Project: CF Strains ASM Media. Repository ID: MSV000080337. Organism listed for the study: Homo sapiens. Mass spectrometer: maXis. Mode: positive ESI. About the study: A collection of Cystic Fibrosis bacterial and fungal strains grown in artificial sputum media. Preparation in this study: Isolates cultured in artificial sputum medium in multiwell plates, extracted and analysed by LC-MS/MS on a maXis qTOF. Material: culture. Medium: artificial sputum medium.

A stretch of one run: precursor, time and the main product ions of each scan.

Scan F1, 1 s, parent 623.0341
[125.9894, 200]  [272.9455, 174]  [289.9456, 140]  [316.9449, 176]  [331.9540, 145]  [336.9539, 119]  [393.9712, 200]  [413.9615, 130]  [415.9764, 195]  [452.7785, 164]  [455.9789, 488]  [457.9848, 151]  [475.9923, 223]  [477.9861, 382]  [540.0049, 999]  [541.0090, 270]  [558.0149, 387]  [620.1235, 179]  [623.0313, 999]

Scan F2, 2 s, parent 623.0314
[123.9995, 216]  [125.9996, 186]  [229.9796, 175]  [233.9334, 172]  [269.9423, 315]  [270.0239, 208]  [331.9554, 159]  [351.9518, 131]  [393.9695, 312]  [395.9760, 211]  [413.9711, 115]  [415.9651, 320]  [433.7912, 175]  [455.9855, 235]  [457.9860, 118]  [475.9993, 435]  [477.9857, 476]  [540.0079, 857]  [540.9962, 328]  [558.0264, 380]  [560.0218, 148]  [623.0370, 999]

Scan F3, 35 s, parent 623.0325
[119.0539, 160]  [142.9475, 178]  [152.0657, 175]  [210.0489, 111]  [229.9132, 163]  [247.9463, 160]  [274.9326, 266]  [312.0101, 123]  [331.9514, 163]  [371.0534, 155]  [393.9702, 392]  [395.9650, 252]  [415.9725, 143]  [440.3656, 155]  [455.9924, 289]  [457.9732, 259]  [475.9897, 178]  [476.9806, 121]  [477.9954, 335]  [496.0021, 187]  [540.0068, 999]  [558.0210, 488]  [623.0311, 957]

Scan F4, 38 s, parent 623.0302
[112.8948, 198]  [147.9553, 189]  [257.8656, 189]  [331.9608, 154]  [373.9501, 195]  [393.9748, 204]  [395.9800, 263]  [413.9743, 304]  [414.9755, 189]  [415.0160, 186]  [475.9851, 174]  [477.9852, 550]  [496.0011, 130]  [540.0039, 747]  [541.0055, 287]  [558.0204, 328]  [612.0511, 207]  [621.3810, 216]  [623.0334, 999]

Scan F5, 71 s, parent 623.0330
[125.9906, 170]  [134.0934, 204]  [136.0710, 153]  [167.0149, 153]  [175.1182, 165]  [188.0688, 148]  [191.9585, 153]  [216.0878, 176]  [229.9824, 156]  [232.0823, 159]  [249.0605, 145]  [285.9629, 199]  [302.0950, 145]  [331.9534, 150]  [334.9353, 170]  [352.0355, 182]  [353.9472, 187]  [357.9755, 165]  [375.9436, 142]  [380.9010, 167]  [393.9848, 167]  [394.9598, 148]  [408.1281, 142]  [416.9458, 167]  [455.9916, 360]  [457.9828, 255]  [475.9913, 642]  [477.9913, 383]  [478.9843, 193]  [509.6815, 187]  [540.0092, 727]  [540.0521, 153]  [541.0133, 153]  [558.0140, 204]  [572.9412, 179]  [623.0328, 999]

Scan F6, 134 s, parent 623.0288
[125.9931, 185]  [226.9752, 118]  [227.9615, 94]  [236.9073, 120]  [250.7528, 158]  [250.9176, 111]  [254.9218, 120]  [270.9232, 93]  [273.0049, 91]  [287.9477, 162]  [288.0186, 98]  [288.9910, 116]  [290.9339, 91]  [331.9568, 100]  [351.9686, 145]  [352.9355, 127]  [353.9632, 98]  [355.0449, 100]  [362.8519, 94]  [372.8596, 114]  [391.9964, 120]  [393.9723, 100]  [414.9666, 100]  [415.9752, 173]  [421.8969, 94]  [434.3715, 107]  [455.9848, 93]  [476.0004, 124]  [477.9910, 243]  [508.8615, 109]  [540.0074, 768]  [541.0195, 163]  [558.0073, 213]  [560.0357, 109]  [620.1290, 91]  [623.0319, 999]

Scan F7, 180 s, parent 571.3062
[95.0259, 185]  [110.0715, 180]  [112.0860, 154]  [120.0807, 164]  [127.0504, 268]  [130.0516, 161]  [130.1044, 161]  [136.0781, 466]  [155.0800, 159]  [157.0891, 164]  [157.1339, 187]  [171.0739, 219]  [187.0794, 169]  [190.0916, 177]  [197.1287, 161]  [204.1229, 159]  [213.0955, 177]  [215.1391, 695]  [216.1387, 205]  [230.1133, 999]  [243.1362, 432]  [244.1391, 156]  [268.1302, 268]  [330.1613, 154]  [336.3957, 172]  [341.1557, 159]  [346.6668, 159]  [349.1955, 164]  [363.1694, 193]  [370.6857, 161]  [393.6891, 187]  [485.2060, 161]  [491.1968, 198]  [495.1964, 180]  [552.3792, 182]  [567.2836, 193]

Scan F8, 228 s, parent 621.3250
[86.0632, 257]  [86.0970, 461]  [102.0756, 261]  [120.0823, 385]  [121.0840, 337]  [130.0889, 277]  [143.1259, 261]  [159.0795, 465]  [169.1335, 261]  [191.0849, 433]  [237.1307, 257]  [247.1115, 341]  [255.2075, 297]  [257.1227, 261]  [264.1151, 349]  [267.9344, 305]  [272.1605, 401]  [284.1632, 265]  [286.1407, 369]  [302.1128, 313]  [319.3758, 265]  [320.1260, 317]  [353.9548, 293]  [354.0903, 265]  [377.1516, 397]  [394.1589, 269]  [395.9733, 265]  [399.2266, 297]  [405.2083, 730]  [406.2171, 373]  [457.9878, 429]  [475.9936, 437]  [477.9921, 770]  [540.0085, 999]  [542.2328, 397]  [558.0160, 598]

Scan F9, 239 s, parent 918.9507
[149.0817, 408]  [185.1296, 391]  [217.1117, 599]  [259.1567, 365]  [284.1716, 356]  [286.9125, 408]  [302.1813, 460]  [341.1226, 591]  [358.2124, 400]  [390.4454, 356]  [426.6989, 478]  [449.2108, 504]  [457.1621, 374]  [476.2842, 374]  [504.2836, 487]  [506.0394, 356]  [531.2805, 426]  [555.6682, 495]  [564.2172, 999]  [607.2899, 356]  [619.3113, 443]  [649.8345, 417]  [715.3200, 400]  [716.3635, 356]  [718.8812, 356]  [736.2748, 426]  [791.3417, 730]  [801.4099, 678]  [804.8631, 417]  [816.1418, 356]  [819.4181, 469]  [843.4055, 487]  [846.9278, 426]  [910.9414, 400]  [916.3851, 400]  [916.8124, 599]

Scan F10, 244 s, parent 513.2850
[99.9478, 127]  [120.0804, 215]  [129.1066, 139]  [130.0668, 108]  [132.0869, 133]  [140.0651, 112]  [145.0609, 114]  [148.0642, 104]  [168.0107, 108]  [171.1517, 254]  [175.0394, 123]  [199.1380, 116]  [200.1439, 110]  [217.1305, 198]  [227.0937, 120]  [233.1678, 125]  [245.1140, 999]  [246.1270, 270]  [253.2295, 114]  [258.1083, 122]  [269.0122, 137]  [325.2029, 114]  [327.1991, 120]  [341.1925, 112]  [342.1787, 310]  [353.0807, 116]  [353.2040, 114]  [375.2581, 118]  [427.2541, 129]  [437.0305, 114]  [453.2121, 177]  [455.2643, 156]  [459.1324, 142]  [472.2986, 175]  [475.1226, 106]  [510.2563, 139]

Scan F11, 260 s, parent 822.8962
[46.0692, 173]  [78.9596, 141]  [110.9609, 178]  [147.0766, 135]  [159.0986, 138]  [160.0981, 173]  [161.0957, 148]  [187.0713, 161]  [201.1221, 191]  [202.1228, 168]  [203.1031, 999]  [245.1870, 158]  [246.1467, 146]  [254.1445, 130]  [289.1528, 148]  [304.1786, 148]  [307.2232, 128]  [314.2038, 148]  [336.1881, 123]  [359.1962, 135]  [367.2380, 130]  [397.9007, 125]  [443.1564, 138]  [471.7662, 156]  [513.3098, 128]  [584.7109, 130]  [586.3416, 123]  [590.2855, 168]  [599.2686, 151]  [653.3412, 166]  [676.3849, 148]  [708.2194, 156]  [739.0017, 128]  [796.8699, 148]  [804.8524, 168]  [811.9398, 181]

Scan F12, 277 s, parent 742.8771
[66.9589, 161]  [86.1002, 175]  [120.0806, 117]  [136.0772, 210]  [159.0911, 117]  [166.0874, 147]  [183.1472, 136]  [187.0876, 122]  [197.1321, 138]  [201.0701, 122]  [203.1032, 999]  [204.0997, 145]  [205.1040, 134]  [235.1023, 127]  [265.1302, 127]  [271.1487, 124]  [277.1586, 159]  [289.0954, 113]  [302.1816, 136]  [316.1050, 166]  [328.8228, 124]  [345.1992, 129]  [355.2430, 115]  [357.2352, 154]  [361.1457, 129]  [366.1624, 134]  [382.8201, 127]  [400.2198, 163]  [407.2293, 143]  [445.2470, 150]  [462.2214, 113]  [627.6902, 191]  [635.9595, 147]  [642.3217, 117]  [679.7546, 136]  [728.8936, 163]

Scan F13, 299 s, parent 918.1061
[115.0326, 391]  [159.1112, 378]  [182.0851, 833]  [188.1441, 346]  [203.1001, 999]  [212.1004, 455]  [245.1871, 448]  [251.1021, 333]  [274.1125, 256]  [281.1501, 327]  [368.2178, 410]  [368.2635, 525]  [371.1952, 269]  [388.1710, 327]  [439.2567, 346]  [489.2870, 288]  [516.2505, 275]  [543.2420, 275]  [548.2480, 359]  [584.3084, 269]  [585.2977, 295]  [596.3090, 269]  [650.7172, 397]  [651.8231, 307]  [662.3554, 282]  [683.5694, 275]  [701.3856, 314]  [731.7248, 282]  [752.8677, 359]  [770.4886, 263]  [805.0613, 301]  [806.3929, 269]  [823.6502, 269]  [866.4659, 275]  [891.3521, 263]  [896.8978, 269]

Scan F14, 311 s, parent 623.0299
[87.0470, 405]  [101.0599, 270]  [125.9908, 285]  [130.9996, 280]  [148.0377, 338]  [171.9526, 265]  [208.9969, 251]  [238.0099, 328]  [239.0015, 304]  [241.9484, 275]  [243.1744, 275]  [261.1803, 265]  [269.9391, 290]  [271.9252, 285]  [304.9907, 275]  [315.0353, 270]  [331.0616, 275]  [351.9706, 241]  [352.9577, 275]  [354.9585, 251]  [362.2612, 275]  [393.9694, 483]  [415.9694, 275]  [416.0173, 251]  [426.2521, 319]  [436.9852, 251]  [455.9916, 246]  [473.0281, 299]  [477.9767, 517]  [493.1863, 323]  [526.3581, 246]  [540.0075, 999]  [558.0107, 328]  [563.2766, 256]  [578.6993, 275]  [623.0317, 656]

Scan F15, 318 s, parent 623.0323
[88.9977, 261]  [131.9728, 211]  [165.9481, 203]  [169.1386, 245]  [171.9552, 207]  [193.0785, 187]  [217.1061, 199]  [221.0782, 216]  [221.1284, 232]  [238.1663, 211]  [267.1103, 228]  [285.9541, 187]  [289.9558, 216]  [320.1826, 232]  [326.9153, 269]  [337.9583, 236]  [351.9573, 195]  [371.9616, 224]  [391.9767, 195]  [393.9649, 245]  [394.0087, 245]  [408.6990, 278]  [413.9754, 286]  [420.8723, 195]  [435.9427, 199]  [455.9904, 203]  [472.1595, 232]  [476.9965, 278]  [477.9932, 705]  [508.2246, 232]  [540.0059, 999]  [541.0111, 481]  [542.0058, 207]  [558.0168, 734]  [620.2424, 199]  [621.2924, 265]

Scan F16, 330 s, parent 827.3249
[102.0535, 137]  [159.1214, 154]  [185.0866, 118]  [185.1380, 98]  [188.0788, 163]  [204.0238, 125]  [234.1464, 127]  [267.1085, 118]  [287.0507, 106]  [332.8762, 120]  [333.1628, 91]  [341.1562, 113]  [361.1611, 137]  [361.1913, 135]  [363.8445, 94]  [377.8892, 98]  [393.8313, 113]  [402.2149, 106]  [422.2152, 122]  [425.1578, 999]  [426.1602, 401]  [426.2070, 125]  [427.1578, 175]  [430.8611, 156]  [470.7569, 108]  [493.7516, 127]  [545.2828, 113]  [558.3151, 159]  [559.0433, 139]  [565.1559, 110]  [608.9429, 108]  [650.8697, 115]  [733.0432, 106]  [748.1032, 98]  [781.0751, 101]  [791.2133, 142]

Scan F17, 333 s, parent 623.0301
[184.9700, 213]  [186.9624, 286]  [265.2983, 241]  [269.9455, 254]  [291.9378, 277]  [311.9498, 341]  [312.0324, 282]  [329.9683, 318]  [332.9409, 232]  [354.9468, 273]  [360.1375, 250]  [371.9650, 250]  [391.9844, 236]  [393.9668, 232]  [394.9676, 341]  [413.9820, 232]  [414.9713, 268]  [415.9666, 418]  [416.0410, 209]  [416.9439, 236]  [455.9956, 277]  [465.1531, 245]  [477.9879, 381]  [478.0949, 295]  [495.5634, 282]  [496.0084, 309]  [533.5555, 268]  [538.9366, 209]  [540.0056, 972]  [540.0724, 223]  [558.0192, 304]  [559.5595, 236]  [602.0181, 209]  [615.0938, 236]  [621.4096, 999]  [623.0291, 849]

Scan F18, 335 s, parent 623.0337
[105.9904, 159]  [118.9953, 156]  [135.0505, 167]  [229.0460, 211]  [229.9193, 131]  [234.1706, 161]  [283.1173, 145]  [291.9429, 246]  [294.9755, 131]  [304.9003, 156]  [322.0704, 134]  [327.0805, 134]  [331.9554, 142]  [336.1043, 167]  [339.2201, 183]  [353.9554, 164]  [363.0825, 131]  [380.1838, 131]  [398.8847, 131]  [409.1652, 197]  [413.9857, 167]  [415.9594, 131]  [431.9797, 134]  [455.9956, 252]  [456.9899, 140]  [457.9805, 183]  [475.9911, 219]  [476.9963, 151]  [478.0034, 465]  [488.6584, 208]  [540.0060, 922]  [541.0221, 216]  [602.0066, 153]  [614.3157, 170]  [621.4184, 999]  [623.0325, 361]

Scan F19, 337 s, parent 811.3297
[136.0782, 48]  [139.0766, 46]  [140.0723, 38]  [184.0766, 38]  [261.2960, 49]  [282.8400, 44]  [305.0533, 38]  [321.9423, 50]  [330.7905, 36]  [334.0124, 38]  [359.9382, 44]  [409.1642, 363]  [410.1625, 79]  [411.1705, 42]  [423.1856, 52]  [425.1349, 999]  [425.7394, 40]  [426.0594, 36]  [426.1406, 251]  [427.1432, 93]  [427.2602, 43]  [428.1454, 34]  [429.9291, 36]  [448.1211, 52]  [461.1668, 44]  [468.1856, 46]  [520.2921, 38]  [550.5128, 38]  [552.1884, 37]  [591.9970, 43]  [596.1977, 38]  [621.2580, 34]  [662.9904, 50]  [674.0353, 57]  [770.0533, 40]  [802.4244, 51]

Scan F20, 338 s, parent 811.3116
[409.1614, 171]  [423.2346, 33]  [425.1372, 999]  [426.1387, 248]  [427.1363, 134]  [428.1393, 54]

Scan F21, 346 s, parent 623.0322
[204.9901, 156]  [210.9266, 172]  [223.1340, 153]  [228.9106, 156]  [231.1657, 184]  [247.9306, 184]  [264.2685, 156]  [270.0533, 190]  [272.9092, 178]  [280.1649, 153]  [288.9331, 172]  [311.9485, 202]  [331.9579, 288]  [351.9611, 159]  [366.7582, 153]  [370.9615, 181]  [371.9762, 172]  [373.9615, 193]  [394.0164, 162]  [395.9760, 377]  [416.0049, 156]  [417.9654, 162]  [448.2679, 172]  [449.2828, 162]  [455.9884, 227]  [456.9882, 184]  [475.9914, 273]  [477.0014, 153]  [477.9943, 233]  [510.1666, 199]  [521.0263, 190]  [540.0052, 858]  [558.0099, 199]  [619.3976, 218]  [621.4238, 193]  [623.0263, 999]

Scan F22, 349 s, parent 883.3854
[194.8751, 98]  [206.0101, 96]  [214.1548, 122]  [247.7240, 124]  [250.0760, 98]  [278.0593, 98]  [286.1555, 154]  [297.1319, 106]  [298.1417, 172]  [302.1400, 87]  [316.7767, 91]  [334.7971, 96]  [352.4235, 96]  [366.1339, 106]  [388.6682, 139]  [392.9398, 89]  [396.2012, 85]  [432.7275, 106]  [446.2219, 109]  [453.1894, 999]  [454.1906, 167]  [454.3190, 87]  [483.7971, 139]  [512.8818, 82]  [552.3370, 85]  [594.9888, 113]  [619.1976, 96]  [621.2075, 85]  [631.7603, 89]  [644.0001, 117]  [685.7430, 96]  [743.9811, 98]  [759.1196, 96]  [774.9030, 87]  [787.0222, 93]  [850.0489, 98]

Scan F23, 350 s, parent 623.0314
[138.9078, 170]  [201.1322, 286]  [252.2658, 144]  [282.2804, 151]  [285.1647, 141]  [290.0054, 138]  [291.9212, 170]  [292.9206, 157]  [307.9660, 144]  [316.9398, 144]  [329.9594, 176]  [330.0172, 188]  [334.9393, 138]  [349.9690, 204]  [352.0321, 154]  [361.4218, 154]  [371.9703, 141]  [373.9640, 160]  [374.1002, 144]  [385.1809, 179]  [415.9670, 204]  [433.1913, 141]  [434.0150, 163]  [441.1838, 154]  [453.1833, 298]  [455.9883, 455]  [457.9774, 144]  [475.9899, 198]  [477.9896, 386]  [540.0092, 999]  [541.0035, 292]  [542.0198, 138]  [558.0118, 327]  [563.8994, 195]  [617.0041, 166]  [623.0392, 782]

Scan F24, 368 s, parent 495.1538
[80.9522, 81]  [86.0983, 117]  [135.0784, 96]  [169.8920, 113]  [189.0863, 44]  [202.8785, 117]  [236.9951, 92]  [240.8955, 98]  [256.0309, 115]  [259.1286, 61]  [263.8570, 81]  [297.2816, 88]  [303.1224, 73]  [311.2332, 123]  [317.0393, 79]  [329.1190, 88]  [366.0474, 88]  [371.2188, 58]  [373.1055, 84]  [409.1578, 81]  [421.2849, 96]  [434.1895, 59]  [437.1941, 999]  [437.2458, 111]  [438.1981, 424]  [439.2075, 71]  [439.7826, 65]  [440.9547, 100]  [444.1622, 77]  [449.2373, 61]

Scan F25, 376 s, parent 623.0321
[104.1101, 195]  [125.9953, 212]  [187.9644, 186]  [196.0928, 250]  [199.9923, 216]  [219.0025, 279]  [230.9153, 237]  [250.0011, 224]  [257.1037, 263]  [263.0309, 317]  [267.9410, 246]  [274.8868, 229]  [274.9461, 279]  [277.1391, 237]  [289.9518, 322]  [308.2244, 216]  [326.2151, 233]  [338.9789, 220]  [349.9655, 199]  [371.9581, 237]  [393.9688, 402]  [403.4319, 258]  [415.9880, 216]  [444.0111, 220]  [456.9761, 195]  [462.1835, 254]  [475.9954, 508]  [477.9888, 436]  [479.0004, 305]  [505.1555, 216]  [532.1571, 258]  [540.0063, 682]  [541.0090, 368]  [558.0219, 301]  [558.0570, 284]  [623.0342, 999]

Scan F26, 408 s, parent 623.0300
[125.9885, 141]  [135.0159, 230]  [167.9361, 180]  [176.0640, 177]  [182.1747, 177]  [214.9995, 153]  [239.1337, 133]  [244.2698, 147]  [291.9348, 141]  [296.2675, 183]  [311.0014, 136]  [331.1339, 156]  [334.9284, 150]  [349.9652, 180]  [352.9278, 141]  [393.9666, 256]  [413.2083, 177]  [438.3034, 168]  [449.9870, 147]  [452.2881, 156]  [455.9904, 162]  [456.0711, 174]  [458.9922, 174]  [461.2691, 174]  [474.0187, 174]  [475.9946, 168]  [478.9841, 144]  [485.0007, 136]  [493.9989, 139]  [540.0077, 999]  [541.0117, 139]  [558.0078, 165]  [619.3813, 144]  [621.3420, 139]  [621.4179, 212]  [623.0289, 581]

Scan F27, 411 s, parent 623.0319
[80.9539, 273]  [191.9587, 273]  [203.1161, 331]  [226.9839, 321]  [243.2921, 262]  [247.9996, 262]  [258.7124, 251]  [260.9200, 257]  [269.9488, 235]  [271.9316, 240]  [291.9483, 294]  [311.9415, 257]  [331.9700, 267]  [333.2823, 246]  [349.9651, 363]  [352.2596, 326]  [371.1745, 321]  [393.9611, 294]  [395.0747, 289]  [401.2186, 347]  [413.9762, 246]  [443.1984, 235]  [455.9847, 246]  [463.2221, 262]  [475.9921, 246]  [477.9921, 401]  [478.9738, 240]  [482.9715, 289]  [538.9095, 267]  [540.0015, 999]  [541.0079, 337]  [558.0183, 337]  [590.0201, 278]  [621.0678, 246]  [621.4100, 251]  [623.0350, 668]

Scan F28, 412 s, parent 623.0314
[125.9906, 287]  [141.0241, 345]  [150.9076, 207]  [181.0521, 244]  [204.9744, 178]  [230.9904, 200]  [269.9290, 163]  [285.9605, 167]  [288.9262, 163]  [289.9374, 211]  [308.7650, 167]  [308.9397, 163]  [320.3352, 204]  [333.9574, 200]  [354.9619, 182]  [373.9575, 174]  [393.9793, 320]  [408.7066, 225]  [411.9803, 200]  [413.9961, 236]  [415.9592, 407]  [457.3535, 174]  [463.2260, 178]  [475.8896, 204]  [475.9972, 574]  [477.9848, 338]  [501.3062, 178]  [524.2847, 189]  [540.0017, 999]  [540.0818, 214]  [541.0005, 207]  [558.0283, 371]  [578.0389, 294]  [586.3364, 167]  [619.3787, 207]  [623.0344, 378]

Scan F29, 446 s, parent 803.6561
[104.1080, 84]  [130.0684, 118]  [133.0896, 95]  [184.0727, 999]  [185.0758, 82]  [228.2045, 71]  [231.0934, 74]  [256.9538, 98]  [264.2741, 79]  [282.2752, 118]  [292.7981, 100]  [310.3112, 69]  [397.3698, 61]  [407.1935, 75]  [450.3750, 72]  [469.3260, 69]  [493.9636, 116]  [494.1005, 66]  [526.3079, 77]  [536.1813, 64]  [541.4044, 103]  [546.3544, 87]  [548.3599, 57]  [580.3550, 59]  [589.4941, 75]  [603.0511, 61]  [604.3063, 69]  [659.5806, 80]  [661.6294, 85]  [662.6222, 84]  [666.4906, 85]  [687.1708, 71]  [698.4671, 59]  [710.1680, 59]  [767.2094, 59]  [803.6486, 87]

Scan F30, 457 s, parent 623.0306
[126.0243, 187]  [135.0137, 164]  [136.0759, 215]  [182.9107, 293]  [204.9761, 219]  [248.9778, 164]  [253.0748, 242]  [291.9393, 164]  [321.2365, 160]  [323.2598, 230]  [325.1209, 176]  [331.9589, 164]  [360.3382, 195]  [371.9657, 207]  [393.9712, 273]  [398.9645, 234]  [404.1988, 164]  [423.0490, 172]  [439.4155, 215]  [455.9822, 269]  [457.9783, 180]  [476.0044, 164]  [477.9861, 187]  [478.3523, 168]  [478.9836, 207]  [498.6580, 219]  [535.0958, 164]  [540.0073, 667]  [558.0196, 531]  [559.0106, 187]  [587.4017, 168]  [597.2078, 262]  [620.3999, 258]  [620.4458, 180]  [621.4194, 176]  [623.0308, 999]

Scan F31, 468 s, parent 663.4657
[89.0633, 64]  [126.0509, 86]  [151.9449, 81]  [184.0725, 131]  [198.2221, 71]  [228.1714, 62]  [229.0881, 83]  [247.2644, 51]  [251.1587, 96]  [252.2644, 99]  [261.8648, 49]  [264.2732, 79]  [283.2510, 77]  [320.2678, 72]  [321.1364, 76]  [332.7780, 76]  [340.7741, 56]  [383.3375, 54]  [394.1269, 62]  [395.1694, 62]  [396.2529, 47]  [404.2783, 54]  [409.9857, 40]  [440.1951, 59]  [461.1493, 83]  [507.3732, 44]  [518.2939, 59]  [523.4112, 72]  [547.5452, 62]  [551.2941, 94]  [553.3375, 67]  [619.3463, 49]  [642.3368, 71]  [644.7624, 59]  [661.2966, 52]  [663.4633, 999]

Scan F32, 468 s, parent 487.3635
[141.0667, 147]  [142.0340, 134]  [193.1972, 169]  [219.1523, 105]  [256.0176, 85]  [266.8484, 101]  [271.0570, 83]  [289.2306, 103]  [317.2016, 75]  [319.1446, 107]  [326.8935, 96]  [328.1887, 131]  [329.2374, 72]  [339.2932, 94]  [352.0627, 138]  [359.1313, 107]  [374.3037, 72]  [397.9879, 96]  [403.2996, 83]  [426.3503, 75]  [487.3594, 999]

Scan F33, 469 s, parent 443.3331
[67.0402, 102]  [80.9538, 117]  [123.1243, 126]  [124.1232, 146]  [136.0732, 151]  [146.0921, 124]  [155.1071, 111]  [164.9328, 97]  [168.0800, 89]  [169.0814, 97]  [176.9828, 109]  [184.1679, 182]  [189.0392, 126]  [208.1006, 137]  [256.8194, 89]  [261.1283, 111]  [273.9903, 109]  [277.8734, 122]  [283.1603, 84]  [283.2635, 93]  [284.2598, 115]  [315.1828, 120]  [328.3106, 102]  [340.3250, 142]  [341.2068, 111]  [341.3274, 111]  [345.9488, 106]  [366.3162, 124]  [369.3586, 115]  [385.1801, 95]  [399.2508, 102]  [406.3187, 124]  [424.3368, 104]  [427.3929, 80]  [441.8136, 104]  [443.3358, 999]

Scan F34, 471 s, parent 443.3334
[81.0720, 92]  [99.0279, 109]  [108.0798, 102]  [109.1010, 109]  [121.0620, 116]  [146.0923, 116]  [156.1265, 79]  [164.1833, 55]  [184.0765, 107]  [184.1736, 71]  [184.2059, 114]  [202.0381, 62]  [202.1229, 77]  [218.7729, 86]  [255.0200, 59]  [256.0113, 74]  [267.9146, 89]  [283.2668, 163]  [284.2623, 55]  [285.2687, 72]  [292.3016, 84]  [300.2910, 109]  [301.2977, 99]  [310.2025, 65]  [311.2958, 67]  [340.3195, 65]  [362.1135, 87]  [370.3493, 76]  [382.2098, 67]  [396.2728, 82]  [399.2501, 74]  [400.3670, 67]  [420.2526, 57]  [432.8726, 65]  [440.3989, 79]  [443.3367, 999]

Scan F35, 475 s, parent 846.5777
[87.0432, 121]  [104.1018, 89]  [171.0179, 96]  [184.0735, 999]  [185.0801, 189]  [186.0755, 72]  [203.1256, 72]  [204.0917, 106]  [243.0595, 83]  [261.1896, 79]  [264.2634, 96]  [274.9687, 72]  [282.8998, 102]  [282.9901, 74]  [284.8893, 89]  [343.2296, 83]  [384.7632, 89]  [411.1255, 92]  [466.3459, 74]  [498.1292, 85]  [512.1978, 119]  [527.1970, 87]  [579.5358, 74]  [615.1829, 77]  [653.5493, 85]  [659.5953, 77]  [661.5214, 79]  [661.6095, 251]  [662.6168, 130]  [663.5988, 156]  [667.5219, 75]  [703.6771, 74]  [742.5668, 92]  [784.6170, 92]  [785.5695, 79]  [807.9948, 96]

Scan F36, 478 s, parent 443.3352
[128.9825, 68]  [138.0283, 57]  [156.0819, 67]  [211.0394, 76]  [256.9474, 95]  [264.2637, 90]  [272.2104, 59]  [276.1734, 71]  [283.2613, 70]  [300.3428, 40]  [301.1357, 92]  [325.1028, 110]  [341.3177, 75]  [364.2957, 59]  [368.3553, 107]  [371.2949, 61]  [393.1964, 51]  [394.8378, 40]  [407.2617, 59]  [409.3262, 87]  [418.3559, 76]  [419.1736, 78]  [424.3198, 87]  [428.8662, 51]  [441.3300, 48]  [443.3348, 999]

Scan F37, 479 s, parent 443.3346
[109.1052, 73]  [127.9799, 108]  [132.0802, 80]  [149.1305, 70]  [163.0901, 119]  [168.0855, 77]  [184.0685, 71]  [211.2272, 57]  [240.1739, 111]  [247.0553, 57]  [283.2747, 62]  [295.0747, 84]  [302.0920, 59]  [310.3078, 63]  [339.7368, 104]  [341.3288, 57]  [353.1856, 51]  [395.3081, 49]  [399.2305, 54]  [401.2746, 36]  [437.2554, 51]  [440.3993, 56]  [441.1714, 80]  [443.3340, 999]

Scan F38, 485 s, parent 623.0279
[86.0944, 345]  [106.0497, 313]  [123.0406, 319]  [125.9929, 286]  [140.0086, 416]  [155.0800, 351]  [192.0302, 340]  [221.0012, 243]  [243.1277, 394]  [244.0429, 335]  [270.9784, 297]  [279.1642, 248]  [284.8960, 297]  [285.9606, 362]  [292.9478, 373]  [340.9575, 275]  [343.2260, 410]  [351.0181, 270]  [365.9477, 248]  [413.9789, 502]  [415.9739, 459]  [436.7479, 313]  [437.9951, 345]  [439.4146, 373]  [455.9858, 270]  [477.9839, 367]  [479.3695, 302]  [493.9808, 345]  [519.2827, 335]  [540.0107, 653]  [540.9970, 281]  [542.0033, 248]  [542.4220, 254]  [604.3986, 275]  [621.4161, 421]  [623.0336, 999]

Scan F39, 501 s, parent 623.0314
[98.9844, 290]  [124.9975, 310]  [175.1420, 316]  [184.0718, 590]  [185.0757, 290]  [202.9744, 295]  [204.0123, 269]  [229.9223, 305]  [252.2723, 321]  [264.2635, 259]  [264.9555, 264]  [291.9347, 274]  [304.2030, 248]  [315.2645, 269]  [331.9649, 362]  [339.2823, 259]  [353.9517, 274]  [384.2606, 274]  [393.3381, 285]  [393.9722, 430]  [413.9789, 497]  [415.9664, 461]  [439.4183, 274]  [442.3869, 274]  [452.4105, 300]  [476.0027, 538]  [477.9897, 590]  [540.0059, 647]  [540.0591, 259]  [553.1226, 264]  [558.0086, 321]  [559.0195, 543]  [579.1343, 316]  [621.2333, 254]  [621.4359, 331]  [623.0317, 999]

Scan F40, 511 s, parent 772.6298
[85.0299, 118]  [141.0952, 161]  [144.0716, 114]  [151.1473, 137]  [153.1234, 133]  [164.0078, 149]  [177.1710, 102]  [184.0744, 999]  [184.8893, 114]  [185.0816, 135]  [186.0807, 114]  [258.1374, 118]  [263.2469, 123]  [264.2658, 343]  [308.2977, 123]  [327.2498, 154]  [328.3275, 114]  [357.3559, 116]  [361.2897, 109]  [397.7584, 173]  [442.3037, 107]  [473.3786, 107]  [479.4050, 142]  [532.5606, 109]  [574.5540, 199]  [603.5250, 151]  [606.5468, 137]  [629.5199, 175]  [630.6177, 121]  [632.5745, 151]  [633.5645, 116]  [644.5562, 104]  [676.6649, 137]  [711.3343, 116]  [717.4602, 107]  [756.6967, 135]
